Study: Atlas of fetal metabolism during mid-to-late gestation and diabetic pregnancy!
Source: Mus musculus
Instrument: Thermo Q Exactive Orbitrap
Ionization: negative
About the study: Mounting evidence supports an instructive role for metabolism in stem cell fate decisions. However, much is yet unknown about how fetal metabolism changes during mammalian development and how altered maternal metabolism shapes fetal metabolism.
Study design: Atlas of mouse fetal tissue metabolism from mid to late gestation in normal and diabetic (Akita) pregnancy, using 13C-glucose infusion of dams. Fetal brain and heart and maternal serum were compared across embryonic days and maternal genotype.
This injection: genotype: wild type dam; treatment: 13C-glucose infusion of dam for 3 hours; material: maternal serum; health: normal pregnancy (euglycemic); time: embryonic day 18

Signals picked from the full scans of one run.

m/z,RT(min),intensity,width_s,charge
184.8932,3.91,4.8e4,141,-
165.9596,3.91,4.2e4,32,-
103.0451,3.91,3.4e4,16,-
190.0704,3.91,3.2e4,63,-
184.9893,3.91,2.2e4,19,-
275.9339,3.91,1.9e4,70,-
196.0270,3.96,2.0e5,44,1
147.0434,3.96,9.6e4,38,-
164.0471,3.96,6.3e4,28,-
120.0108,3.96,4.5e4,67,-
163.0383,3.96,3.8e4,35,-
203.0311,3.96,3.8e4,28,-
166.0106,3.96,2.7e4,32,-
312.0712,3.96,2.3e4,25,-
410.0403,3.96,1.9e4,73,-
371.0324,4.02,1.5e5,54,1
292.1390,4.02,1.4e5,44,1
339.9814,4.02,1.3e5,41,-
298.9121,4.02,5.7e4,113,-
326.1230,4.02,5.5e4,54,-
298.1589,4.02,3.9e4,47,-
235.0712,4.02,3.0e4,32,-
296.0985,4.02,3.0e4,35,-
290.0279,4.02,2.4e4,107,-
148.0598,4.02,2.2e4,32,-
172.0600,4.02,2.2e4,95,-
208.0600,4.02,2.2e4,26,-
166.0419,4.02,2.0e4,19,-
165.0391,4.02,1.7e4,26,-
373.0524,4.02,1.7e4,19,-
297.9158,4.02,1.6e4,45,-
168.0485,4.07,1.3e5,281,-
82.9525,4.07,9.7e4,28,-
103.0420,4.07,9.3e4,44,-
115.0019,4.07,9.1e4,22,-
336.8969,4.07,6.1e4,129,-
164.0921,4.07,5.9e4,41,-
133.0487,4.07,5.7e4,38,-
410.0855,4.07,5.6e4,28,-
355.0142,4.07,4.5e4,38,-
218.9952,4.07,4.3e4,35,-
177.0752,4.07,3.9e4,70,-
165.9962,4.07,3.8e4,91,-
164.0564,4.07,3.7e4,47,-
103.0538,4.07,3.6e4,25,-
248.0528,4.07,3.6e4,25,-
164.0628,4.07,3.5e4,35,-
84.9496,4.07,3.1e4,25,-
458.0850,4.07,3.0e4,16,-
161.0633,4.07,2.9e4,41,-
362.9677,4.07,2.6e4,45,-
160.0387,4.07,2.6e4,57,-
256.9180,4.07,2.4e4,16,-
288.0452,4.07,2.4e4,19,-
165.0673,4.07,1.8e4,16,-
259.0269,4.07,1.5e4,19,-
312.0096,4.07,1.4e4,29,-
201.0561,4.12,2.2e5,31,1
103.0657,4.12,1.6e5,35,-
186.0439,4.12,1.2e5,28,-
103.0507,4.12,1.1e5,41,-
103.0347,4.12,9.2e4,32,-
200.0596,4.12,6.4e4,28,-
412.1014,4.12,5.7e4,25,-
351.1309,4.12,4.0e4,22,-
243.0609,4.12,4.0e4,38,-
164.1250,4.12,4.0e4,38,-
166.9557,4.12,3.7e4,126,-
187.0472,4.12,3.1e4,19,-
216.0861,4.12,2.9e4,60,-
353.1134,4.12,2.8e4,25,-
164.0951,4.12,2.5e4,28,-
392.1362,4.12,2.5e4,22,-
103.0311,4.12,2.5e4,25,-
305.0863,4.12,2.2e4,22,-
180.0321,4.12,2.1e4,79,-
327.0221,4.12,1.7e4,12,-
118.9025,4.12,1.5e4,38,-
89.0194,4.18,3.6e5,12,1
71.0123,4.18,1.1e5,63,-
122.9659,4.18,7.8e4,144,-
199.0268,4.18,7.5e4,41,-
184.9664,4.18,6.3e4,150,-
103.0338,4.18,5.9e4,25,-
410.1548,4.18,4.9e4,35,-
94.0370,4.18,4.6e4,31,-
328.0436,4.18,4.1e4,38,-
257.9234,4.18,2.7e4,117,-
167.0522,4.18,2.6e4,181,-
339.0807,4.18,2.5e4,53,-
269.1019,4.18,2.2e4,86,-
238.0422,4.18,2.2e4,19,-
335.9005,4.18,2.1e4,41,-
215.0458,4.18,2.0e4,92,-
279.0668,4.18,2.0e4,16,-
259.9195,4.18,1.9e4,104,-
261.1483,4.18,1.5e4,57,-
245.0766,4.23,3.5e5,38,1
89.0154,4.23,2.4e5,19,-
92.0422,4.23,1.1e5,31,-
239.0386,4.23,8.4e4,31,-
90.0353,4.23,8.2e4,31,-
263.0220,4.23,6.8e4,28,-
90.0482,4.23,5.2e4,31,-
377.1404,4.23,3.8e4,67,-
251.0583,4.23,3.8e4,44,-
115.0190,4.23,3.1e4,28,-
269.9776,4.23,2.8e4,22,-
103.0443,4.23,2.5e4,35,-
138.9398,4.23,2.4e4,101,-
267.0587,4.23,2.4e4,19,-
194.9384,4.23,2.3e4,54,-
470.0065,4.23,2.2e4,101,-
152.0700,4.23,2.2e4,117,-
272.0174,4.23,2.1e4,120,-
266.0095,4.23,1.9e4,53,-
133.0298,4.23,1.8e4,19,-
358.0528,4.23,1.6e4,22,-
338.0354,4.28,1.8e5,38,1
103.0495,4.28,1.7e5,41,-
190.0501,4.28,1.4e5,34,-
206.0452,4.28,1.3e5,169,-
92.0239,4.28,7.2e4,38,-
92.0092,4.28,7.0e4,31,-
235.0809,4.28,7.0e4,38,-
174.0391,4.28,6.3e4,35,-
221.0107,4.28,5.3e4,25,-
337.0744,4.28,4.7e4,57,-
175.0597,4.28,3.6e4,73,-
408.1393,4.28,3.3e4,25,-
317.0157,4.28,3.1e4,28,-
291.9949,4.28,3.1e4,22,-
184.9511,4.28,2.9e4,12,-
366.9614,4.28,2.7e4,25,-
185.0552,4.28,2.5e4,41,-
187.0231,4.28,2.1e4,19,-
269.0654,4.28,1.8e4,32,-
117.0351,4.28,1.8e4,25,-
793.4165,4.28,1.8e4,16,-
288.9847,4.33,1.9e5,28,-
89.0112,4.33,1.8e5,19,-
130.0685,4.33,1.5e5,12,-
250.0358,4.33,1.4e5,132,-
270.9743,4.33,1.1e5,31,-
89.0355,4.33,1.0e5,31,-
199.0362,4.33,1.0e5,44,-
89.0267,4.33,9.6e4,41,-
183.0411,4.33,8.4e4,47,-
110.0342,4.33,5.6e4,31,-
164.0336,4.33,4.2e4,35,-
233.0825,4.33,3.9e4,25,-
194.9044,4.33,3.7e4,47,-
411.0878,4.33,3.6e4,35,-
139.0053,4.33,3.4e4,47,-
150.0214,4.33,3.0e4,41,-
297.1328,4.33,2.7e4,54,-
375.1577,4.33,2.5e4,35,-
317.1466,4.33,2.5e4,12,-
137.9849,4.33,2.4e4,89,-
134.9714,4.33,2.3e4,56,-
260.1280,4.33,2.2e4,101,-
135.0282,4.33,2.0e4,88,-
174.9532,4.33,2.0e4,31,-
386.1802,4.33,1.8e4,34,-
226.0819,4.39,1.6e5,34,-
358.1493,4.39,1.3e5,19,-
181.0256,4.39,1.2e5,57,-
130.0897,4.39,8.4e4,47,-
130.0650,4.39,6.2e4,19,-
375.0209,4.39,6.2e4,25,-
78.9939,4.39,4.9e4,25,-
174.0756,4.39,4.8e4,28,-
208.9332,4.39,4.7e4,19,-
287.9885,4.39,4.6e4,31,-
166.0763,4.39,4.4e4,53,-
376.1709,4.39,3.8e4,16,-
142.0856,4.39,3.7e4,63,-
166.0600,4.39,3.2e4,47,-
338.0775,4.39,3.1e4,47,-
236.0843,4.39,3.0e4,31,-
223.0379,4.39,2.8e4,16,-
193.0788,4.39,2.7e4,16,-
236.0762,4.39,2.7e4,25,-
315.0545,4.39,2.6e4,31,-
297.0441,4.39,2.6e4,31,-
271.0478,4.39,2.1e4,13,-
154.0492,4.39,1.8e4,28,-
188.0596,4.39,1.8e4,16,-
173.0551,4.44,2.9e5,50,1
324.1648,4.44,2.6e5,19,1
170.9952,4.44,2.4e5,50,-
130.1014,4.44,2.1e5,37,-
304.0512,4.44,1.6e5,19,-
130.0804,4.44,1.3e5,13,-
89.0343,4.44,1.2e5,31,-
89.0174,4.44,1.1e5,35,-
89.0289,4.44,9.5e4,38,-
219.0760,4.44,7.9e4,25,-
155.0444,4.44,7.7e4,25,-
343.0618,4.44,6.9e4,22,-
